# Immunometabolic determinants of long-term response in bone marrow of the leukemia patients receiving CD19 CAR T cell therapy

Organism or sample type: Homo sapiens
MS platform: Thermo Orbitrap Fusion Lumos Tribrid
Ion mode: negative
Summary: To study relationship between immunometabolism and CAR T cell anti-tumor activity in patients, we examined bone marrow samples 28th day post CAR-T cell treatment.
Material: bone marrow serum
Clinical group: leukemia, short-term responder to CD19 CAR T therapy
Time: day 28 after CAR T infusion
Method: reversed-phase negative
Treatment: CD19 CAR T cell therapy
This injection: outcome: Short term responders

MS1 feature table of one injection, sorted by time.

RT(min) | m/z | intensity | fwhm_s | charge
9.11 | 413.042 | 3.5e5 | 41 | -
9.11 | 415.058 | 3.0e5 | 25 | -
9.11 | 208.984 | 2.5e5 | 11 | -
9.11 | 747.564 | 2.2e5 | 5 | -
9.11 | 301.028 | 2.1e5 | 7 | -
9.11 | 557.007 | 2.0e5 | 4 | -
9.12 | 216.989 | 5.0e5 | 46 | -
9.12 | 331.021 | 4.4e5 | 151 | -
9.12 | 439.040 | 4.0e5 | 65 | -
9.12 | 298.976 | 3.3e5 | 5 | -
9.12 | 569.365 | 2.6e5 | 48 | -
9.12 | 399.046 | 2.5e5 | 36 | -
9.12 | 549.000 | 2.2e5 | 5 | -
9.13 | 373.030 | 3.4e5 | 35 | -
9.13 | 371.032 | 2.9e5 | 38 | -
9.13 | 553.051 | 2.2e5 | 6 | -
9.15 | 195.139 | 7.9e5 | 2 | -
9.15 | 447.065 | 2.0e5 | 4 | -
9.17 | 459.047 | 3.3e5 | 70 | -
9.18 | 375.007 | 1.0e6 | 37 | -
9.18 | 394.995 | 7.7e5 | 47 | -
9.18 | 325.184 | 7.5e5 | 78 | -
9.18 | 401.023 | 6.5e5 | 39 | -
9.18 | 592.363 | 4.7e5 | 15 | -
9.18 | 364.985 | 4.5e5 | 49 | -
9.18 | 433.237 | 3.0e5 | 19 | -
9.18 | 431.052 | 2.7e5 | 22 | -
9.18 | 402.984 | 2.6e5 | 5 | -
9.18 | 575.036 | 2.5e5 | 3 | -
9.18 | 435.045 | 2.5e5 | 14 | -
9.19 | 389.023 | 5.5e5 | 45 | -
9.19 | 423.027 | 4.8e5 | 58 | -
9.19 | 424.987 | 4.1e5 | 52 | -
9.19 | 871.552 | 2.0e5 | 5 | -
9.20 | 421.030 | 5.7e5 | 36 | -
9.20 | 383.032 | 4.1e5 | 44 | -
9.20 | 403.039 | 3.0e5 | 30 | -
9.21 | 584.358 | 1.2e6 | 3 | -
9.21 | 323.163 | 6.9e5 | 4 | -
9.21 | 343.020 | 6.4e5 | 69 | -
9.21 | 369.016 | 6.0e5 | 51 | -
9.21 | 524.336 | 5.6e5 | 20 | -
9.21 | 341.233 | 5.4e5 | 6 | -
9.22 | 295.020 | 2.9e5 | 76 | -
9.22 | 513.056 | 2.2e5 | 3 | -
9.23 | 491.053 | 2.1e5 | 5 | -
9.25 | 397.011 | 9.5e5 | 52 | -
9.25 | 271.191 | 9.4e5 | 2 | -
9.25 | 409.012 | 7.8e5 | 51 | -
9.25 | 399.026 | 7.7e5 | 61 | -
9.25 | 433.048 | 6.1e5 | 53 | -
9.25 | 391.020 | 6.0e5 | 54 | -
9.25 | 415.039 | 3.5e5 | 37 | -
9.25 | 134.895 | 3.2e5 | 7 | -
9.25 | 405.036 | 3.1e5 | 23 | -
9.25 | 359.033 | 3.1e5 | 47 | -
9.26 | 285.207 | 1.1e6 | 4 | -
9.26 | 283.191 | 4.1e5 | 5 | -
9.26 | 481.050 | 3.6e5 | 43 | -
9.27 | 591.048 | 2.5e5 | 7 | -
9.28 | 443.034 | 4.2e5 | 55 | -
9.28 | 441.037 | 4.1e5 | 47 | -
9.29 | 495.046 | 4.3e5 | 49 | -
9.29 | 330.983 | 3.9e5 | 43 | -
9.29 | 609.039 | 2.8e5 | 19 | -
9.29 | 447.046 | 2.8e5 | 9 | -
9.29 | 549.000 | 2.5e5 | 8 | -
9.30 | 473.043 | 3.8e5 | 58 | -
9.30 | 555.028 | 3.6e5 | 107 | -
9.30 | 143.071 | 2.4e5 | 8 | -
9.31 | 415.002 | 1.1e6 | 48 | -
9.31 | 377.023 | 6.4e5 | 61 | -
9.31 | 449.043 | 4.6e5 | 46 | -
9.31 | 393.036 | 3.3e5 | 41 | -
9.31 | 447.064 | 3.0e5 | 7 | -
9.32 | 387.007 | 8.5e5 | 43 | -
9.32 | 392.998 | 8.4e5 | 40 | -
9.32 | 441.018 | 8.1e5 | 48 | -
9.32 | 411.027 | 5.8e5 | 44 | -
9.32 | 455.034 | 4.9e5 | 48 | -
9.32 | 400.986 | 4.9e5 | 45 | -
9.32 | 392.980 | 4.0e5 | 29 | -
9.32 | 471.046 | 3.5e5 | 58 | -
9.32 | 491.053 | 3.0e5 | 13 | -
9.32 | 563.054 | 2.8e5 | 3 | -
9.32 | 437.043 | 2.7e5 | 23 | -
9.32 | 190.993 | 2.7e5 | 5 | -
9.32 | 423.046 | 2.6e5 | 7 | -
9.33 | 269.002 | 6.6e5 | 84 | -
9.33 | 412.986 | 4.6e5 | 44 | -
9.33 | 448.987 | 4.3e5 | 40 | -
9.33 | 422.990 | 3.9e5 | 56 | -
9.33 | 380.979 | 2.7e5 | 10 | -
9.33 | 484.987 | 2.4e5 | 8 | -
9.34 | 397.223 | 7.6e5 | 3 | -
9.34 | 407.014 | 7.5e5 | 47 | -
9.34 | 553.050 | 3.8e5 | 20 | -
9.34 | 208.984 | 2.5e5 | 10 | -
9.35 | 419.014 | 8.1e5 | 45 | -
9.35 | 439.020 | 7.5e5 | 44 | -
